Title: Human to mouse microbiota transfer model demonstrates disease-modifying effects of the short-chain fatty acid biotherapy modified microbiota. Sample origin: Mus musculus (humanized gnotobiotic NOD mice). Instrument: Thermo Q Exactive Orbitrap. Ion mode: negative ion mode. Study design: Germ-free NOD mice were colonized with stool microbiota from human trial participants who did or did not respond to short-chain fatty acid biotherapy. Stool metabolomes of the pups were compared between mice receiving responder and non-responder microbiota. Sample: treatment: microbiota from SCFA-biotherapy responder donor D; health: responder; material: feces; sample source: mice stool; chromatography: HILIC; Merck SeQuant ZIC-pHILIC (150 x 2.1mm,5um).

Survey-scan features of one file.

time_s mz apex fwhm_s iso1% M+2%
480 179.071 3.6e5 6 - -
480 284.111 3.5e5 9 - -
480 363.122 3.3e5 8 - -
480 332.062 3.3e5 10 - -
481 190.037 1.9e6 11 - -
481 182.037 6.0e5 9 - -
481 297.061 5.5e5 36 - -
481 379.097 5.2e5 18 - -
481 179.083 3.7e5 13 - -
481 187.100 3.2e5 9 - -
481 327.071 3.1e5 12 - -
482 316.082 9.9e5 22 - -
482 125.900 8.0e5 144 - -
482 421.184 5.1e5 11 - -
482 633.794 4.5e5 7 - -
482 328.103 3.9e5 44 - -
482 183.102 3.7e5 34 - -
482 449.176 3.6e5 6 - -
482 221.013 3.4e5 8 - -
482 128.050 3.3e5 5 - -
483 144.045 2.7e6 16 - -
483 406.198 5.2e5 12 - -
483 403.091 5.1e5 6 - -
483 514.325 4.9e5 138 - -
483 351.181 4.6e5 16 - -
483 263.023 4.3e5 17 - -
483 238.036 4.3e5 11 - -
483 193.098 4.1e5 16 - -
483 300.156 4.0e5 18 - -
483 392.098 3.6e5 11 - -
483 298.092 3.6e5 26 - -
483 225.007 3.5e5 15 - -
483 278.069 3.2e5 18 - -
483 281.113 3.0e5 6 - -
483 313.141 3.0e5 51 - -
484 218.122 1.1e6 50 - -
484 152.986 7.4e5 12 - -
484 361.129 6.6e5 24 - -
484 216.059 4.9e5 20 - -
484 376.153 4.2e5 13 - -
484 157.050 3.8e5 32 - -
484 272.126 3.6e5 14 - -
484 292.083 3.1e5 5 - -
484 350.172 3.0e5 11 - -
484 209.091 2.5e5 9 - -
485 184.109 1.6e6 13 - -
485 116.050 5.6e5 11 - -
485 223.072 4.6e5 19 - -
485 205.035 4.4e5 21 - -
485 185.093 4.2e5 15 - -
485 247.028 3.2e5 28 - -
485 177.041 3.1e5 11 - -
485 271.117 2.8e5 7 - -
485 221.057 2.8e5 6 - -
486 318.167 1.8e6 39 - -
486 210.088 1.1e6 20 - -
486 189.045 7.1e5 11 - -
486 237.124 7.0e5 24 - -
486 314.136 5.0e5 30 - -
486 172.040 4.9e5 15 - -
486 252.025 3.3e5 12 - -
487 251.023 8.1e5 16 - -
487 308.078 5.4e5 16 - -
487 326.088 5.3e5 32 - -
487 154.981 4.9e5 45 - -
487 118.030 3.4e5 15 - -
487 595.130 3.4e5 6 - -
487 337.139 3.3e5 10 - -
487 215.066 3.1e5 9 - -
487 275.092 2.8e5 14 - -
487 295.081 2.6e5 7 - -
488 675.389 1.4e6 21 35 -
488 245.012 7.5e5 15 - -
488 290.065 4.0e5 6 - -
488 331.151 3.8e5 25 - -
488 325.140 3.4e5 15 - -
488 281.066 3.0e5 13 - -
489 166.053 9.1e5 14 - -
489 225.088 5.8e5 42 - -
489 366.167 4.1e5 36 - -
489 311.105 3.8e5 25 - -
489 174.097 3.8e5 19 - -
489 371.218 3.0e5 25 - -
489 187.080 2.9e5 16 - -
489 305.072 2.9e5 8 - -
489 226.061 2.6e5 13 - -
490 175.025 1.9e6 17 - -
490 739.496 3.6e5 49 - -
490 260.114 3.2e5 26 - -
490 322.093 2.6e5 8 - -
490 169.062 9.8e5 15 - -
490 300.072 5.6e5 37 - -
490 382.195 2.9e5 14 - -
490 292.084 2.8e5 18 - -
490 239.067 2.8e5 19 - -
491 311.124 2.4e6 26 - -
491 278.114 1.2e6 31 - -
491 162.056 4.4e5 25 - -
491 185.082 3.4e5 31 - -
491 300.121 3.4e5 19 - -
491 322.141 3.0e5 5 - -
491 359.097 2.7e5 12 - -
492 247.061 4.9e5 15 - -
492 152.072 3.8e5 16 - -
492 677.496 3.6e5 9 - -
492 109.029 2.9e5 21 - -
493 255.088 1.8e6 21 - -
493 219.080 1.3e6 40 - -
493 237.099 7.9e5 17 - -
493 168.030 3.8e5 38 - -
493 205.017 2.9e5 13 - -
494 222.125 7.1e5 32 - -
494 303.088 4.3e5 16 - -
494 108.045 3.4e5 23 - -
494 321.145 3.3e5 16 - -
494 331.083 3.2e5 18 - -
494 247.072 3.2e5 19 - -
494 371.097 2.9e5 10 - -
495 439.171 7.2e5 36 - -
495 209.082 4.6e5 21 - -
495 405.250 4.1e5 16 - -
495 615.391 4.0e5 17 - -
495 271.130 3.9e5 34 - -
495 286.129 3.7e5 35 - -
495 251.614 3.0e5 10 - -
496 202.072 1.5e6 72 - -
496 399.082 6.2e5 12 - -
496 260.077 4.6e5 18 - -
496 185.009 2.8e5 5 - -
496 197.065 2.5e5 7 - -
497 260.959 8.9e5 12 - -
497 176.075 3.9e5 15 - -
497 226.109 2.8e5 7 - -
498 258.961 9.3e5 13 - -
498 292.130 5.6e5 45 - -
498 163.007 5.5e5 14 - -
498 158.118 2.8e5 12 - -
499 145.014 2.1e6 15 - -
499 167.035 1.1e6 17 - -
499 334.138 8.0e5 23 - -
499 265.119 2.6e5 15 - -
499 270.144 2.5e5 18 - -
500 155.071 3.8e5 40 - -
500 350.183 2.9e5 14 - -
500 333.191 2.6e5 8 - -
500 380.180 2.5e5 12 - -
500 141.019 1.9e6 16 - -
500 242.103 1.8e6 68 - -
500 271.094 4.4e5 25 - -
500 161.059 3.1e5 11 - -
500 263.077 2.9e5 14 - -
500 370.113 2.7e5 16 - -
501 203.092 4.3e5 19 - -
501 186.041 3.9e5 19 - -
501 126.067 3.5e5 10 - -
501 301.140 3.4e5 19 - -
501 293.067 2.7e5 34 - -
502 289.064 2.2e6 21 - -
502 372.213 8.8e5 19 23 -
502 379.176 6.7e5 29 - -
502 251.113 6.4e5 14 - -
502 103.040 5.8e5 25 - -
502 185.603 4.6e5 19 - -
502 327.108 4.1e5 13 - -
502 266.067 3.7e5 72 - -
502 226.018 3.6e5 13 - -
502 413.159 3.4e5 23 - -
502 441.102 3.0e5 13 - -
503 357.118 2.1e6 15 22 -
503 315.167 1.1e6 72 18 -
503 217.091 7.8e5 34 - -
503 174.049 5.4e5 45 - -
503 320.129 3.6e5 15 - -
503 371.061 3.5e5 28 - -
503 449.130 3.0e5 17 - -
504 160.061 1.4e6 29 - -
504 365.196 2.7e5 36 - -
505 579.135 1.7e6 23 28 -
505 258.098 1.3e6 29 - -
505 235.082 1.3e6 47 - -
505 201.088 1.2e6 46 - -
505 385.113 6.1e5 30 - -
505 154.062 5.1e5 63 - -
505 169.014 3.8e5 13 - -
505 227.023 3.6e5 54 - -
505 440.149 3.5e5 19 - -
505 233.012 2.7e5 15 - -
505 85.029 2.5e5 20 - -
506 281.126 8.6e5 55 - -
506 185.064 7.5e5 19 - -
506 303.109 5.1e5 18 - -
506 237.077 2.8e5 21 - -
506 539.154 2.7e5 13 - -
507 289.566 6.9e5 16 - -
507 178.041 3.7e5 12 - -
507 131.071 3.4e5 30 - -
507 167.046 2.8e5 31 - -
507 235.119 2.5e5 16 - -
508 201.040 1.6e6 58 - -
508 359.114 6.9e5 21 - -
508 259.149 5.8e5 56 - -
508 399.272 4.4e5 30 - -
508 152.035 3.6e5 29 - -
508 618.309 2.7e5 7 - -
508 153.056 2.6e5 14 - -
509 399.101 1.9e6 14 18 -
509 343.151 4.4e5 51 - -
509 343.130 4.3e5 23 - -
510 124.040 2.0e6 103 - -
510 349.023 3.8e5 18 - -
510 355.103 3.2e5 12 - -
510 212.093 3.2e5 50 - -
510 291.072 2.7e5 11 - -
510 216.051 1.6e6 18 - -
510 136.991 7.1e5 13 - -
510 222.992 4.0e5 15 - -
510 569.140 4.0e5 24 - -
510 313.092 3.1e5 52 - -
511 251.056 2.2e6 18 - -
511 399.060 1.2e6 14 - -
511 218.095 3.1e5 45 - -
512 158.046 4.9e5 63 - -
512 281.100 4.1e5 40 - -
512 219.088 3.7e5 104 - -
512 354.178 3.2e5 13 - -
512 414.140 2.9e5 16 - -
513 173.053 9.4e5 16 - -
513 178.051 5.2e5 21 - -
513 192.066 5.0e5 18 - -
513 197.012 3.1e5 8 - -
514 190.073 1.3e6 20 - -
514 563.151 8.0e5 20 - -
514 198.041 5.4e5 32 - -
514 111.009 4.0e5 21 - -
514 252.060 3.3e5 13 - -
514 220.028 3.0e5 35 - -
514 107.050 2.9e5 10 - -
514 138.020 2.6e5 26 - -
515 221.012 5.3e5 15 - -
515 298.105 3.8e5 26 - -
515 290.067 3.5e5 28 - -
515 209.091 2.6e5 27 - -
515 279.089 2.6e5 21 - -
515 487.305 2.6e5 22 - -
516 356.092 7.4e5 18 - -
516 333.028 5.9e5 15 - -
516 171.066 5.1e5 36 - -
516 132.067 4.2e5 14 - -
516 299.124 4.1e5 33 - -
516 300.108 3.7e5 64 - -
516 270.143 3.2e5 18 - -
516 329.087 2.9e5 26 - -
517 114.056 2.5e6 15 - -
517 248.079 5.8e5 20 - -
517 262.119 4.2e5 13 - -
517 219.006 3.7e5 15 - -
517 322.141 2.7e5 11 - -
518 401.108 1.6e6 20 25 -
518 128.035 1.2e6 24 - -
518 248.103 8.8e5 19 - -
518 206.997 6.7e5 15 - -
518 112.040 5.1e5 19 - -
518 164.072 4.9e5 27 - -
518 231.098 3.5e5 57 - -
518 173.555 3.4e5 8 - -
518 321.029 3.1e5 15 - -
518 325.092 2.5e5 17 - -
519 348.117 9.9e5 21 - -
519 327.128 5.7e5 21 - -
519 193.017 5.4e5 16 - -
519 375.130 5.3e5 20 - -
519 181.034 5.2e5 18 - -
519 287.092 4.9e5 19 - -
519 317.114 4.1e5 24 - -
519 151.012 2.9e5 9 - -
520 139.040 1.3e6 30 - -
520 345.178 1.1e6 46 25 -
520 157.087 7.2e5 45 - -
520 350.146 4.0e5 23 - -
520 308.125 4.0e5 27 - -
520 353.088 3.3e5 26 - -
520 343.082 3.0e5 24 - -
520 368.133 2.7e5 7 - -
520 269.139 1.6e6 23 - -
520 163.040 1.2e6 17 - -
520 215.067 5.8e5 38 - -
520 351.155 4.3e5 16 - -
520 117.019 3.3e5 54 - -
520 116.050 3.2e5 19 - -
520 159.066 2.9e5 25 - -
521 221.093 1.4e6 24 - -
521 288.081 4.3e5 16 - -
521 413.108 3.2e5 6 - -
521 238.036 3.1e5 9 - -
521 250.072 2.9e5 25 - -
521 169.098 2.7e5 57 - -
522 125.024 2.0e6 29 - -
522 142.051 1.5e6 74 - -
522 213.040 4.9e5 79 - -
522 303.144 3.0e5 5 - -
522 412.153 2.9e5 21 - -
523 202.108 2.6e6 33 9 -
523 134.047 1.5e6 15 - -
523 371.266 9.8e5 22 - -
523 261.062 8.9e5 46 - -
523 298.093 6.5e5 17 - -
523 134.066 4.9e5 19 - -
523 306.120 4.8e5 46 - -
523 185.057 4.2e5 29 - -
523 384.096 3.9e5 13 - -
523 140.035 3.8e5 19 - -
523 162.077 3.3e5 15 - -
523 457.114 2.9e5 17 - -
523 209.118 2.6e5 16 - -
524 191.002 2.0e6 13 - -
524 443.177 3.5e5 17 - -
524 266.090 3.5e5 11 - -
524 421.160 3.4e5 25 - -
524 171.077 3.3e5 45 - -
524 416.215 2.5e5 8 - -
525 349.092 7.2e5 17 - -
525 249.062 3.7e5 20 - -
526 207.050 5.5e5 21 - -
526 164.064 3.5e5 29 - -
526 174.042 3.2e5 21 - -
526 367.125 3.2e5 15 - -
526 235.119 3.1e5 34 - -
526 432.123 3.1e5 12 - -
526 256.046 2.9e5 15 - -
526 203.067 2.7e5 13 - -
527 331.102 1.1e6 27 - -
527 242.067 8.7e5 26 - -
527 153.039 5.5e5 13 - -
527 230.066 5.0e5 55 - -
527 182.082 4.8e5 16 - -
527 170.082 2.6e5 32 - -
527 116.017 2.6e5 14 - -
527 327.071 2.6e5 18 - -
528 276.110 7.9e5 20 - -
528 341.148 6.5e5 33 - -
528 272.114 4.8e5 49 - -
528 131.035 3.3e5 42 - -
528 421.184 2.7e5 25 - -
529 431.119 1.4e6 20 - -
529 215.129 4.4e5 17 - -
529 197.057 4.2e5 50 - -
529 301.056 2.5e5 6 - -
530 175.025 1.3e6 18 - -
530 202.029 9.2e5 15 - -
530 359.171 7.4e5 24 - -
530 328.071 5.3e5 13 - -
530 413.159 3.2e5 18 - -
530 382.115 2.6e5 12 - -
530 160.007 1.3e6 16 - -
530 162.056 1.2e6 14 - -
530 307.103 3.8e5 21 - -
530 179.082 3.5e5 22 - -
530 264.088 3.3e5 11 - -
530 217.083 2.8e5 8 - -
531 174.077 1.6e6 94 - -
531 219.051 7.3e5 38 - -
531 547.273 3.9e5 13 - -
531 257.078 3.6e5 20 - -
531 222.070 3.1e5 19 - -
531 182.997 2.7e5 9 - -
532 168.066 2.0e6 18 11 -
532 181.018 1.8e6 15 - -
532 222.044 5.1e5 18 - -
532 160.040 5.0e5 14 - -
532 251.103 4.8e5 35 - -
532 372.189 4.6e5 17 - -
532 331.150 4.4e5 22 - -
532 530.236 4.2e5 15 - -
532 304.084 3.4e5 14 - -
532 273.134 3.3e5 68 - -
532 227.103 2.7e5 22 - -
532 101.061 2.5e5 14 - -
533 108.045 6.8e5 23 - -
533 99.045 6.2e5 25 - -
533 213.124 6.0e5 26 - -
533 317.197 3.6e5 11 - -
533 223.072 3.0e5 18 - -
534 270.098 1.3e6 25 - -
534 121.066 1.3e6 15 - -
534 119.050 1.3e6 15 - -
534 281.066 7.3e5 14 - -
534 304.151 5.8e5 40 - -
534 205.017 4.2e5 16 - -
534 236.093 3.9e5 53 - -
534 386.204 3.8e5 36 - -
534 85.029 2.9e5 30 - -
534 445.230 2.5e5 12 - -
534 470.189 2.5e5 16 - -
535 398.139 4.7e5 21 - -
535 234.077 2.5e5 12 - -
536 113.024 1.6e6 20 - -
536 157.014 1.5e6 18 - -
536 224.977 2.9e5 13 - -
536 350.091 2.8e5 31 - -
536 148.070 2.8e5 18 - -
